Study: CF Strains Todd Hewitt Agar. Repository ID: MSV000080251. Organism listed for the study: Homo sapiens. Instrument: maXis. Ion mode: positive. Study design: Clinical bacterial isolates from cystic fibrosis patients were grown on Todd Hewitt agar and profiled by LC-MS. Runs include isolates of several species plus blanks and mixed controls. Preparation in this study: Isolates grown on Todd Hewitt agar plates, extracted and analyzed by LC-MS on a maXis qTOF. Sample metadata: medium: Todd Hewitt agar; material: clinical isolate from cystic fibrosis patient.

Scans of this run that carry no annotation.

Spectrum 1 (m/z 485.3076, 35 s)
[244.165 <999> / 131.117 <261> / 147.113 <256> / 242.151 <190> / 209.127 <178> / 208.106 <170> / 226.156 <169> / 355.194 <146> / 157.059 <142> / 209.089 <142>]

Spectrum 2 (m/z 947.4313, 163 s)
[947.429 <999> / 731.321 <371> / 603.299 <236> / 732.319 <227> / 713.308 <97> / 604.299 <81> / 203.099 <80> / 714.325 <68> / 387.183 <65> / 444.247 <65>]

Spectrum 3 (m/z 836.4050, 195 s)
[244.128 <999> / 504.243 <657> / 505.246 <228> / 245.130 <116> / 215.138 <82> / 674.349 <69> / 229.155 <68> / 217.117 <63> / 213.124 <60> / 716.363 <60>]

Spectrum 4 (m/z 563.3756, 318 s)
[563.374 <999> / 314.030 <129> / 109.108 <128> / 202.185 <118> / 95.060 <115> / 114.059 <112> / 328.028 <107> / 246.109 <100> / 352.165 <100> / 182.076 <95>]

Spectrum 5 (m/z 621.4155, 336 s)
[621.418 <999> / 225.971 <188> / 460.874 <188> / 177.980 <186> / 269.121 <176> / 286.228 <174> / 348.270 <167> / 312.114 <165> / 434.189 <165> / 455.465 <157>]

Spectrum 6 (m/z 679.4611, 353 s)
[679.464 <999> / 394.038 <168> / 466.928 <159> / 383.101 <149> / 491.986 <147> / 278.156 <145> / 348.972 <145> / 172.943 <142> / 334.221 <142> / 519.572 <142>]

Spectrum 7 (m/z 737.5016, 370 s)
[737.499 <999> / 437.196 <336> / 130.998 <144> / 438.195 <128> / 335.312 <118> / 164.017 <114> / 175.032 <112> / 129.104 <111> / 242.176 <111> / 283.015 <99>]

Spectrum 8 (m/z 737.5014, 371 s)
[737.497 <999> / 437.194 <377> / 251.978 <114> / 621.938 <113> / 99.038 <107> / 123.014 <104> / 151.012 <100> / 398.132 <95> / 231.073 <90> / 522.425 <88>]

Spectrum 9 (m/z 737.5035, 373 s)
[737.501 <999> / 437.191 <812> / 438.201 <225> / 254.154 <196> / 298.883 <154> / 599.498 <154> / 276.872 <136> / 551.219 <136> / 154.995 <134> / 247.076 <134>]

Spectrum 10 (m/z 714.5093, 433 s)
[577.518 <999> / 575.501 <318> / 578.519 <235> / 164.008 <233> / 339.289 <160> / 239.239 <158> / 265.254 <152> / 420.260 <143> / 109.100 <141> / 133.094 <138>]

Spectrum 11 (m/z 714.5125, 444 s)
[577.520 <999> / 575.502 <406> / 576.508 <174> / 339.299 <138> / 109.097 <99> / 193.058 <98> / 398.403 <96> / 164.005 <93> / 239.234 <93> / 509.104 <93>]

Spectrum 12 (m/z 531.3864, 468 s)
[531.386 <999> / 176.065 <120> / 181.088 <112> / 160.977 <101> / 367.116 <97> / 397.118 <95> / 438.195 <91> / 276.129 <89> / 516.477 <89> / 297.027 <88>]

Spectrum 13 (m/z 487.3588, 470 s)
[487.358 <999> / 158.968 <101> / 392.150 <101> / 252.910 <89> / 292.015 <89> / 177.018 <86> / 413.280 <86> / 485.315 <78> / 182.031 <74> / 341.915 <73>]

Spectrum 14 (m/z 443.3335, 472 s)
[443.334 <999> / 159.008 <119> / 120.003 <102> / 211.109 <101> / 340.321 <95> / 230.024 <90> / 408.870 <87> / 400.238 <86> / 172.141 <84> / 189.107 <82>]

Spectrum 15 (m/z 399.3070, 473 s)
[399.309 <999> / 92.116 <163> / 125.000 <135> / 116.034 <119> / 270.944 <119> / 339.214 <119> / 267.132 <115> / 140.957 <103> / 266.879 <103> / 101.947 <101>]

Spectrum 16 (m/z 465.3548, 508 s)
[465.354 <999> / 83.090 <147> / 353.231 <147> / 101.058 <137> / 136.074 <116> / 102.090 <103> / 312.290 <93> / 184.950 <90> / 193.100 <88> / 391.241 <88>]

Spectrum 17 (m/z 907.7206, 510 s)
[465.354 <999> / 466.356 <409> / 577.525 <119> / 578.519 <92> / 685.526 <89> / 440.938 <88> / 242.291 <84> / 466.408 <84> / 209.075 <83> / 353.263 <76>]

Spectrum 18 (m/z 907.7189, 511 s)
[465.354 <999> / 466.362 <430> / 467.349 <183> / 740.539 <149> / 576.978 <118> / 839.026 <111> / 444.732 <109> / 741.516 <109> / 243.282 <104> / 740.501 <102>]

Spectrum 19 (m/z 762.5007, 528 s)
[184.073 <999> / 762.503 <600> / 760.490 <175> / 186.080 <158> / 164.009 <111> / 415.219 <102> / 760.583 <94> / 226.947 <93> / 124.999 <88> / 480.309 <85>]

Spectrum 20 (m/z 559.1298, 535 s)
[559.131 <999> / 371.092 <202> / 394.710 <140> / 299.265 <123> / 196.173 <120> / 224.061 <120> / 355.063 <118> / 373.087 <114> / 375.099 <110> / 226.944 <108>]

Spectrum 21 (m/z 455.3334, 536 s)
[455.334 <999> / 292.005 <145> / 130.091 <129> / 137.138 <129> / 133.979 <127> / 192.016 <118> / 311.142 <116> / 184.888 <110> / 274.961 <106> / 247.102 <104>]

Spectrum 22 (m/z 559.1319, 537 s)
[301.211 <999> / 557.375 <283> / 559.129 <217> / 229.846 <150> / 496.932 <140> / 359.071 <135> / 519.844 <131> / 358.171 <123> / 490.364 <115> / 412.012 <113>]

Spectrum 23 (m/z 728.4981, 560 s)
[591.534 <999> / 685.432 <836> / 686.440 <609> / 589.521 <435> / 728.503 <350> / 592.523 <266> / 590.515 <232> / 164.006 <216> / 726.509 <201> / 104.112 <150>]

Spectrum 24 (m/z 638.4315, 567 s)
[203.127 <999> / 200.123 <596> / 87.045 <474> / 88.045 <459> / 203.173 <379> / 287.187 <358> / 261.173 <348> / 258.157 <343> / 229.142 <333> / 279.043 <333>]

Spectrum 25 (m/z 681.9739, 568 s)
[663.454 <999> / 607.390 <550> / 664.448 <506> / 538.492 <493> / 537.493 <387> / 551.317 <361> / 144.077 <326> / 170.912 <317> / 115.074 <312> / 225.216 <312>]

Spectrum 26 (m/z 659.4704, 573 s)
[659.473 <999> / 607.387 <490> / 439.204 <268> / 495.269 <241> / 87.044 <235> / 305.129 <196> / 439.278 <190> / 469.349 <190> / 401.296 <180> / 266.132 <175>]

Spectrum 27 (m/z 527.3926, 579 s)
[527.389 <999> / 184.882 <108> / 488.328 <74> / 525.202 <69> / 523.590 <63> / 484.392 <62> / 490.277 <61> / 120.084 <60> / 358.115 <60> / 507.339 <60>]

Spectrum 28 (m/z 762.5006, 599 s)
[184.073 <999> / 762.500 <496> / 164.012 <117> / 284.818 <115> / 264.000 <109> / 185.075 <106> / 117.095 <103> / 506.273 <102> / 262.210 <100> / 442.965 <91>]

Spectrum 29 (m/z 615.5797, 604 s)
[615.576 <999> / 612.889 <140> / 130.161 <128> / 400.715 <128> / 573.354 <126> / 139.033 <120> / 203.136 <116> / 190.896 <114> / 612.318 <114> / 162.993 <108>]

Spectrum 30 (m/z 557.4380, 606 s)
[557.437 <999> / 87.046 <152> / 184.904 <133> / 283.250 <129> / 168.032 <127> / 182.966 <127> / 354.969 <127> / 261.145 <122> / 157.086 <120> / 243.115 <118>]

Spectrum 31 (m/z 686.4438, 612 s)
[686.443 <999> / 549.482 <859> / 316.215 <691> / 143.108 <682> / 270.976 <645> / 186.122 <635> / 319.209 <635> / 200.115 <579> / 389.262 <570> / 157.122 <560>]

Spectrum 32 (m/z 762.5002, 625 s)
[762.505 <999> / 184.071 <346> / 415.222 <231> / 117.087 <194> / 86.088 <186> / 359.206 <178> / 439.482 <176> / 185.987 <173> / 200.233 <170> / 441.244 <165>]

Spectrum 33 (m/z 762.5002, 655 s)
[762.495 <999> / 226.950 <261> / 186.119 <134> / 90.982 <131> / 200.972 <127> / 206.901 <120> / 719.029 <119> / 175.034 <115> / 162.055 <113> / 252.873 <110>]

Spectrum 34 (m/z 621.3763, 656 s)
[553.392 <999> / 313.181 <866> / 619.367 <388> / 134.020 <203> / 264.193 <191> / 555.396 <176> / 554.386 <174> / 216.922 <144> / 226.950 <135> / 189.088 <133>]

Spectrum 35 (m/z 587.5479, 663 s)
[587.550 <999> / 226.951 <145> / 252.872 <95> / 247.127 <90> / 287.984 <76> / 252.936 <73> / 176.062 <67> / 299.121 <65> / 101.062 <64> / 227.975 <64>]

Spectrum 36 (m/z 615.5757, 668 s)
[615.570 <999> / 229.143 <208> / 284.820 <194> / 287.996 <194> / 85.073 <183> / 184.889 <177> / 426.825 <177> / 341.047 <172> / 203.127 <169> / 465.206 <166>]

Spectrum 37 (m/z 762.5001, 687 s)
[762.499 <999> / 216.919 <369> / 218.917 <276> / 759.667 <237> / 226.947 <204> / 257.167 <204> / 254.902 <177> / 429.281 <172> / 727.496 <170> / 164.002 <160>]

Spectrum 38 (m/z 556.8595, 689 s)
[226.951 <999> / 216.920 <391> / 553.340 <253> / 327.202 <248> / 553.843 <219> / 158.962 <216> / 135.000 <210> / 90.979 <207> / 554.547 <196> / 207.892 <190>]

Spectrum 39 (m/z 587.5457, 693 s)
[587.544 <999> / 147.020 <72> / 226.939 <71> / 441.017 <70> / 460.327 <69> / 315.992 <66> / 272.051 <64> / 323.957 <63> / 337.982 <61> / 466.554 <61>]

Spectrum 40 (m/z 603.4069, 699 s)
[603.404 <999> / 601.480 <302> / 216.921 <283> / 162.047 <236> / 601.533 <225> / 175.033 <211> / 162.997 <191> / 268.961 <191> / 239.160 <180> / 247.045 <175>]

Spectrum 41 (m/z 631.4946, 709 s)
[474.313 <999> / 530.373 <798> / 586.442 <793> / 226.949 <732> / 531.382 <310> / 587.438 <190> / 362.094 <149> / 175.132 <147> / 331.030 <147> / 166.905 <140>]

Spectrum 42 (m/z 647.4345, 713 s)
[608.420 <999> / 609.425 <327> / 647.431 <226> / 176.076 <182> / 644.612 <128> / 184.894 <124> / 609.279 <122> / 226.951 <121> / 449.289 <117> / 272.166 <113>]

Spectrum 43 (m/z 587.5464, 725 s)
[587.547 <999> / 216.923 <315> / 149.023 <176> / 148.041 <155> / 218.915 <153> / 381.096 <153> / 162.056 <151> / 217.930 <151> / 352.900 <141> / 584.619 <141>]

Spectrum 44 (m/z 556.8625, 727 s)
[216.921 <999> / 226.952 <883> / 158.966 <693> / 554.192 <550> / 133.097 <496> / 186.994 <482> / 90.978 <455> / 161.020 <449> / 269.000 <449> / 553.830 <394>]

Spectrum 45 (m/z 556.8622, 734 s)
[226.952 <999> / 216.921 <612> / 218.915 <331> / 216.950 <250> / 227.229 <219> / 422.020 <215> / 553.857 <215> / 174.098 <200> / 290.944 <194> / 89.059 <187>]

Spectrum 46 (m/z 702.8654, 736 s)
[226.950 <999> / 362.926 <338> / 158.962 <327> / 294.941 <231> / 366.937 <211> / 162.015 <156> / 175.032 <145> / 411.850 <142> / 102.062 <140> / 700.516 <138>]

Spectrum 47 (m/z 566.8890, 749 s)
[226.951 <999> / 90.976 <247> / 158.965 <245> / 282.274 <165> / 310.304 <152> / 247.990 <142> / 298.045 <134> / 109.095 <132> / 230.038 <119> / 283.280 <115>]

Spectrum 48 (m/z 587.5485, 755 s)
[587.545 <999> / 158.963 <318> / 162.056 <237> / 585.456 <237> / 175.030 <234> / 107.967 <205> / 228.966 <196> / 337.968 <191> / 383.697 <191> / 337.197 <179>]

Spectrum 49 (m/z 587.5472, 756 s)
[587.543 <999> / 177.063 <288> / 107.967 <215> / 176.066 <201> / 216.923 <189> / 85.098 <157> / 226.948 <133> / 158.022 <125> / 162.056 <123> / 184.899 <115>]

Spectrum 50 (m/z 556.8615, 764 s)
[226.950 <999> / 90.976 <572> / 252.964 <469> / 216.924 <427> / 85.045 <333> / 243.239 <328> / 184.990 <314> / 256.916 <310> / 175.038 <305> / 284.815 <305>]

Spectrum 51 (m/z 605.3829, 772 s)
[537.393 <999> / 538.394 <521> / 603.406 <491> / 204.078 <142> / 539.404 <136> / 540.399 <130> / 191.028 <126> / 347.010 <126> / 243.856 <110> / 428.858 <104>]

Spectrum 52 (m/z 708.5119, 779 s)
[607.394 <999> / 663.457 <923> / 551.334 <811> / 495.265 <636> / 552.333 <427> / 664.456 <410> / 608.396 <351> / 312.039 <264> / 496.270 <236> / 551.394 <231>]

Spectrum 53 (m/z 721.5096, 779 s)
[685.436 <999> / 577.515 <140> / 663.462 <107> / 578.525 <106> / 226.953 <81> / 157.102 <76> / 682.409 <67> / 551.324 <59> / 298.908 <56> / 519.982 <56>]

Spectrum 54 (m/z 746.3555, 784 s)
[663.335 <999> / 607.283 <951> / 551.230 <816> / 608.287 <524> / 664.333 <469> / 495.173 <461> / 496.180 <312> / 552.227 <300> / 685.322 <284> / 218.882 <211>]

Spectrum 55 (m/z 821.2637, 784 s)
[685.311 <999> / 686.318 <519> / 687.329 <193> / 688.338 <127> / 226.909 <120> / 160.087 <113> / 156.093 <81> / 656.332 <78> / 275.159 <75> / 639.972 <75>]

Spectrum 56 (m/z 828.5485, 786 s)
[166.098 <999> / 165.112 <298> / 762.502 <243> / 226.953 <178> / 167.095 <146> / 664.461 <139> / 124.084 <136> / 763.522 <136> / 663.458 <130> / 420.878 <125>]

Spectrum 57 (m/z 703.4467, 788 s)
[226.950 <999> / 607.389 <711> / 701.411 <606> / 551.330 <559> / 663.457 <342> / 685.440 <216> / 495.272 <190> / 565.540 <188> / 158.961 <164> / 174.056 <164>]

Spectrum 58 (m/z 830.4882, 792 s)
[762.498 <999> / 226.952 <531> / 763.511 <520> / 165.111 <417> / 764.509 <224> / 430.914 <190> / 420.880 <189> / 216.921 <176> / 166.100 <151> / 760.491 <147>]

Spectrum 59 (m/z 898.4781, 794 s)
[762.507 <999> / 226.951 <567> / 90.975 <406> / 763.518 <403> / 362.923 <390> / 420.885 <315> / 430.916 <234> / 352.894 <221> / 488.864 <205> / 354.902 <190>]

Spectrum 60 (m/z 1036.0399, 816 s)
[943.990 <999> / 945.015 <488> / 857.345 <229> / 115.037 <197> / 837.536 <195> / 830.497 <192> / 593.754 <190> / 628.445 <181> / 928.089 <181> / 783.166 <179>]
